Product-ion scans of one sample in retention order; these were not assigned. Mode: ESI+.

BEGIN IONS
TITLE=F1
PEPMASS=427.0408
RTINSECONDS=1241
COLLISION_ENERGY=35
197.1575 14
210.9859 6
231.2048 8
278.1105 11
310.0109 33
328.2833 27
382.7928 7
409.2734 10
410.9232 100
411.9316 25
END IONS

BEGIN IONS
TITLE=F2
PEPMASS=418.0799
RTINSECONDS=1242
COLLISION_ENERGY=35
216.1823 28
247.2872 62
286.1088 35
356.9820 20
371.1711 50
372.0669 40
388.6838 22
399.0442 53
400.0375 100
403.0454 42
END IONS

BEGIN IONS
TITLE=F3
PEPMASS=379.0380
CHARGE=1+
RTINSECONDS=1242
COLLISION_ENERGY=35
309.9915 36
310.9410 100
END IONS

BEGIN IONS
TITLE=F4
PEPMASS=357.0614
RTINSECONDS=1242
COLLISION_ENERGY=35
325.0380 11
339.0249 100
340.9286 14
END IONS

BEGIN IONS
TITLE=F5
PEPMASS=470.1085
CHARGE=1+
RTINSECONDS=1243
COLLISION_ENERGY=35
217.0866 2
219.1637 4
251.0997 7
340.3222 3
341.0481 8
348.2280 15
380.0709 64
451.9862 100
END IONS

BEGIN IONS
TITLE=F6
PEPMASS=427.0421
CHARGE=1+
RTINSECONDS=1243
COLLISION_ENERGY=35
197.1209 9
231.1589 5
278.2090 10
310.2505 10
328.2232 17
381.0607 4
408.2083 4
409.1547 5
410.9178 100
412.1100 17
END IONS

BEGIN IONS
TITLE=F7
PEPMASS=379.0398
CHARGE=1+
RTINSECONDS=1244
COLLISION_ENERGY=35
310.1298 43
311.0157 100
END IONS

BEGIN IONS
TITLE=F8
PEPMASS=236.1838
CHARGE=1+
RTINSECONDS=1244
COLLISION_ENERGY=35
151.1515 7
166.1027 100
221.0910 4
END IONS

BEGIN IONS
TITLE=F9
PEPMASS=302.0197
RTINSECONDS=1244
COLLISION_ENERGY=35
245.9143 3
260.8165 100
END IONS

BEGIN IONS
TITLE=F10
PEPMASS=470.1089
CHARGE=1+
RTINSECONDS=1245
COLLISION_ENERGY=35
217.1248 3
219.1755 8
251.1711 12
323.0301 3
340.3348 6
340.9596 12
348.1731 24
380.1084 100
451.9859 96
END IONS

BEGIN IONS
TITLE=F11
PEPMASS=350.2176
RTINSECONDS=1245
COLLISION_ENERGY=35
306.7743 91
321.9722 78
322.9461 27
325.0281 24
331.9513 24
332.8063 14
333.9471 81
335.0425 100
335.9814 54
339.9896 13
END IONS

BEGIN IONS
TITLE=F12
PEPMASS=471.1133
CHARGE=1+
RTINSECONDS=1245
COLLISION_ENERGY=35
219.2001 7
251.0742 10
252.2063 10
340.9698 8
342.0141 14
348.1948 11
349.1770 23
380.0640 33
381.1164 100
453.1430 52
END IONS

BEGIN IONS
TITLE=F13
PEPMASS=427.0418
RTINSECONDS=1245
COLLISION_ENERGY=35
197.1919 5
278.1561 13
310.2304 5
328.3318 9
382.9441 4
396.1503 5
399.2284 3
409.1592 3
410.9211 100
412.0078 12
END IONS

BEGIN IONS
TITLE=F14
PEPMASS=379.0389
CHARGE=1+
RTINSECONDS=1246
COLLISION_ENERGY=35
309.9946 34
310.9777 100
END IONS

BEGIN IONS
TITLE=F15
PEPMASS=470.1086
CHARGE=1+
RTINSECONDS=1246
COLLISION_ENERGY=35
217.1618 4
219.1308 7
251.0801 13
340.2410 3
340.9367 11
348.0786 24
380.0721 100
452.0731 50
END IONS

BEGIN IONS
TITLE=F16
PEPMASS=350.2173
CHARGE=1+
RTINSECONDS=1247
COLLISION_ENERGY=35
306.0788 29
306.9436 66
322.0299 88
323.0593 19
324.9415 25
332.1602 24
333.9230 100
334.8849 96
335.9393 71
339.8272 19
END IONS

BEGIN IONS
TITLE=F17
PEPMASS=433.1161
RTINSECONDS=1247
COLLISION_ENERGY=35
312.2325 13
331.1462 13
373.1186 33
389.4568 34
391.2311 13
392.0512 23
401.1954 48
415.1629 100
416.8877 23
419.8528 27
END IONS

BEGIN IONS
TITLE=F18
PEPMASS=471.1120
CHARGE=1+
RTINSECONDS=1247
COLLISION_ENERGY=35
220.1840 6
250.9752 8
252.0695 8
340.8983 8
341.8990 13
348.0799 7
349.1187 24
380.0955 27
381.0540 100
453.0450 28
END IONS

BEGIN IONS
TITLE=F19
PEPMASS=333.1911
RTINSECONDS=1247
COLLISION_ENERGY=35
277.0262 18
287.1017 100
288.1487 10
304.9056 9
305.9087 12
308.0373 12
315.0493 20
316.8975 10
318.0804 26
329.2512 8
END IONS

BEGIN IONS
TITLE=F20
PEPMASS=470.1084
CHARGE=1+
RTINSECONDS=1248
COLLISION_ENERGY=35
217.1400 4
219.1387 8
251.0482 11
340.8309 16
348.0473 22
380.0254 100
452.0102 25
END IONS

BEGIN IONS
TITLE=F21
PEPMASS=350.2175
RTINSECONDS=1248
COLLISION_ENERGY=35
305.6748 19
306.8869 72
321.8973 92
325.0050 20
332.1735 23
333.9093 93
334.9790 100
335.9937 45
339.8180 30
348.0468 15
END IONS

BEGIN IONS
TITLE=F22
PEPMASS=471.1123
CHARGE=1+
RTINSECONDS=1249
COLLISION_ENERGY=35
219.0949 7
250.9754 8
252.1019 7
340.8719 8
341.8569 11
348.0917 8
349.1913 21
380.0876 32
381.0253 100
452.9743 22
END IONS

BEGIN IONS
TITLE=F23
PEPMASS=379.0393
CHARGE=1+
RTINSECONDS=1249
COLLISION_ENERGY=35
309.9774 32
310.9655 100
END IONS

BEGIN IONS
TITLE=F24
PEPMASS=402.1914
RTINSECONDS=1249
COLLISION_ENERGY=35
272.9625 22
310.0950 35
327.0820 60
358.1380 22
361.0241 19
384.1001 100
384.9367 35
385.9923 83
386.9963 50
393.1932 38
END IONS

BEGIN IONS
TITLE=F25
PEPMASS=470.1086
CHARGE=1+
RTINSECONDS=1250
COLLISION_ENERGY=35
217.1073 4
219.1475 8
251.1193 11
340.8645 14
348.1537 25
380.0849 100
452.0486 21
END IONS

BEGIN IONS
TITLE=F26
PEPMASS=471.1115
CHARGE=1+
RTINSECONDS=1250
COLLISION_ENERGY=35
219.1211 6
251.0316 8
252.0670 8
341.0890 6
341.9193 9
348.2216 7
349.2037 20
380.0782 25
381.0849 100
453.1338 15
END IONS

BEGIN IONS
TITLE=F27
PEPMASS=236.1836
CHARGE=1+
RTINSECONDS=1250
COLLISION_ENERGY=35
86.1215 76
87.1108 41
151.1253 10
166.1897 100
221.1545 4
END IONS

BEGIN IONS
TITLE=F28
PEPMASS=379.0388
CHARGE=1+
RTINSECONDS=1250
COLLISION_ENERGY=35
310.0046 38
310.9835 100
END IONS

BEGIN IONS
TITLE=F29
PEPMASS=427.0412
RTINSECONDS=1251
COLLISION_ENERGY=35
278.1316 14
322.2219 3
328.0931 5
340.2784 3
383.0398 5
395.1553 4
396.1919 2
409.0150 8
410.8681 100
411.9867 16
END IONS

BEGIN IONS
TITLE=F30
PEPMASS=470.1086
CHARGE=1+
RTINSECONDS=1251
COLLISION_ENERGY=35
217.1810 4
219.1627 9
251.1151 13
340.8775 14
348.1061 25
380.1002 100
451.9964 25
END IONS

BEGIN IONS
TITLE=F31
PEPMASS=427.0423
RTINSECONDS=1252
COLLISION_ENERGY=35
278.1011 16
307.0785 3
383.0542 4
394.9884 7
396.0003 4
409.2232 6
410.0144 5
411.0095 100
412.0984 18
417.4536 4
END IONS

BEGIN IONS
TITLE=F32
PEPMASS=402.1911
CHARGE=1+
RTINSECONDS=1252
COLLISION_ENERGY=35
319.1686 17
326.9107 49
327.8657 16
357.4319 24
358.2689 18
378.8157 14
383.9749 100
385.3510 57
386.0193 67
387.1203 97
END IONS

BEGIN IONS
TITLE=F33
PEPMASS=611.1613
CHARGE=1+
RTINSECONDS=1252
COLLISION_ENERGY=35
195.0374 10
287.0390 38
397.2185 39
398.2224 81
399.2865 12
437.1679 13
448.1766 40
449.1948 100
450.2063 14
578.2924 30
END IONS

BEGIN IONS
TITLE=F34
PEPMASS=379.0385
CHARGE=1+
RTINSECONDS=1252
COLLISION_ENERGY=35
309.9993 42
311.0569 100
END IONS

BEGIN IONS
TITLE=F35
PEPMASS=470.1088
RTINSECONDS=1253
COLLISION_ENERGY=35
217.1560 4
219.1911 9
251.1399 14
340.9177 16
348.1271 22
380.1107 100
452.0643 29
END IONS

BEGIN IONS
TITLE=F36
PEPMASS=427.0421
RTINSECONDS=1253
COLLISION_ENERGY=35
278.1611 21
351.1924 5
380.9834 5
385.1452 4
395.0783 8
408.0220 4
409.0506 12
410.4179 17
411.0237 100
412.0218 23
END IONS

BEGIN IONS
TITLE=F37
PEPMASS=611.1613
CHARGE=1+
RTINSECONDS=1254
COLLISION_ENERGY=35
287.1519 34
366.2137 14
397.2595 43
398.2420 95
399.2065 14
437.1906 13
448.2092 39
449.2093 100
450.3119 16
578.2536 33
END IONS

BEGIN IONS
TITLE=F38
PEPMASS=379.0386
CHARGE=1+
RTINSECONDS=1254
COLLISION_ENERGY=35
310.0168 29
311.0019 100
END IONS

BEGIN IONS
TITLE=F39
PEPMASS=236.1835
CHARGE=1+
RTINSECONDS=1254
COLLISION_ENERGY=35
86.1162 75
151.1390 9
166.1554 100
221.1261 4
END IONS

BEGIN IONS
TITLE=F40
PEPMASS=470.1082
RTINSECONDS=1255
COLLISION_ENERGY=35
217.1758 2
219.1119 8
251.0828 12
340.2438 3
340.9770 13
348.1142 23
380.0961 100
452.0248 29
END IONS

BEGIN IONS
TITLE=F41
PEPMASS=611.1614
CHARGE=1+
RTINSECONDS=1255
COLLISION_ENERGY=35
287.2032 46
366.2603 12
397.2510 46
398.2375 87
399.2885 12
437.2805 13
448.2419 34
449.2088 100
450.2680 15
578.2999 28
END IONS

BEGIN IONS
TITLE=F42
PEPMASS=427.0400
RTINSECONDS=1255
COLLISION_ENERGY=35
278.2067 16
279.1967 3
382.3841 4
383.1371 4
394.8985 4
396.1283 3
408.2359 3
409.2672 8
410.9599 100
412.0279 24
END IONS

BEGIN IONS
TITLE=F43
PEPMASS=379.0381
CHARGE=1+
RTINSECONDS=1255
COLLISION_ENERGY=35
309.9621 35
310.9474 100
END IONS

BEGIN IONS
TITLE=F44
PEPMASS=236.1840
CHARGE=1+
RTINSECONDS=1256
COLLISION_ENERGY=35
86.0996 67
87.1001 41
151.1533 9
166.1087 100
221.1743 4
END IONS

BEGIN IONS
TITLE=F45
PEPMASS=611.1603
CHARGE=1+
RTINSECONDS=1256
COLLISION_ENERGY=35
195.1049 14
287.1207 71
397.2111 50
398.2542 92
399.3259 13
437.1376 14
448.2286 43
449.2021 100
450.2999 17
578.2817 28
END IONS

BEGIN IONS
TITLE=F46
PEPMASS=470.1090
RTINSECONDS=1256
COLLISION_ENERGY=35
217.1689 3
219.2131 8
251.1168 12
340.3754 3
341.0349 15
348.1711 26
380.0574 100
451.9686 28
END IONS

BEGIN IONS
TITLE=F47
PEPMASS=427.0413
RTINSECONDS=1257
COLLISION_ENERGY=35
278.1550 13
279.3033 3
380.9582 6
381.9672 3
394.9990 5
409.1413 6
410.2650 10
411.0780 100
412.0287 16
417.3815 3
END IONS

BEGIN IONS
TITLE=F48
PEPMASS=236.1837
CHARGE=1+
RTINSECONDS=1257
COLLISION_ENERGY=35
151.0732 8
166.0765 100
221.1593 3
END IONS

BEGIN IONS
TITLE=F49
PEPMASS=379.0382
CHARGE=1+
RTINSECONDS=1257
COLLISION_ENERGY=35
310.1241 39
311.1026 100
END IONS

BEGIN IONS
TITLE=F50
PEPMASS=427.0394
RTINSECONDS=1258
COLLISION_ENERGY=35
278.0922 13
279.2890 4
354.0452 4
380.8327 6
395.0474 9
408.3957 4
409.2626 8
410.3969 14
410.9978 100
412.0128 14
END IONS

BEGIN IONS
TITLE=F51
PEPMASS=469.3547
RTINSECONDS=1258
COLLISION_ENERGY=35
307.1417 56
320.1900 40
352.9725 49
380.1452 57
425.1566 40
438.8089 70
450.9493 100
452.9368 73
453.8621 72
454.8108 67
END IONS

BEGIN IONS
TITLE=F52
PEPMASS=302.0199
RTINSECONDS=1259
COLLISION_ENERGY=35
171.1849 3
256.2579 3
260.8265 100
278.1977 7
278.7995 20
284.2270 4
END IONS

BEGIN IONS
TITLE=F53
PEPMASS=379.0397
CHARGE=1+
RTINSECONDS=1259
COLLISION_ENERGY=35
310.0051 31
310.9880 100
END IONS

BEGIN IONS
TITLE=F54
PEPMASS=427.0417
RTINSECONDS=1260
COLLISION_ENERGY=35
278.1433 7
352.2250 4
367.1471 5
381.2448 6
395.0937 6
408.2687 3
409.1695 6
410.4325 8
411.0767 100
411.9966 17
END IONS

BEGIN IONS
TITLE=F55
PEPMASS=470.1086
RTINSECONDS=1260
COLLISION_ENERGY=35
217.0594 4
219.1376 12
251.0298 17
340.8922 21
348.1252 32
380.0782 100
452.0880 11
END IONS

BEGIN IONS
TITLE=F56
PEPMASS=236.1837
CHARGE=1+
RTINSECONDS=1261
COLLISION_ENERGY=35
86.1099 62
151.1155 9
166.1783 100
221.2098 4
END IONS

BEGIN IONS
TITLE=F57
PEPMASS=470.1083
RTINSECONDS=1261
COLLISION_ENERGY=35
217.0889 5
219.1157 14
250.9718 18
340.8980 21
348.1238 38
380.0757 100
452.0899 7
END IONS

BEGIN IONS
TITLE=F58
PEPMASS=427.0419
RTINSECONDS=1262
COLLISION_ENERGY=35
278.1955 16
338.0389 3
381.2242 3
383.0632 3
384.0469 3
394.9515 3
399.1057 3
409.2743 4
410.9307 100
412.0520 18
END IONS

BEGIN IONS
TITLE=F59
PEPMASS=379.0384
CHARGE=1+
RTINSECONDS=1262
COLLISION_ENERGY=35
310.0443 49
310.9446 100
END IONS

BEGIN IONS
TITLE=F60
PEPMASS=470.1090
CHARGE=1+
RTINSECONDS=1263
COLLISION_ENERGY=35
217.1620 4
219.2174 15
251.1664 20
340.9324 24
348.1572 39
380.1087 100
395.0963 2
452.0079 4
END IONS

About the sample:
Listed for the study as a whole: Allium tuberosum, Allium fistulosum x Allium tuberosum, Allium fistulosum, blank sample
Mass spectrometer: LTQ-FT (Thermo Fisher Scientific)
Run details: tissue: leaf; organism: Allium fistulosum; cultivar: Nissatonegi
Dataset: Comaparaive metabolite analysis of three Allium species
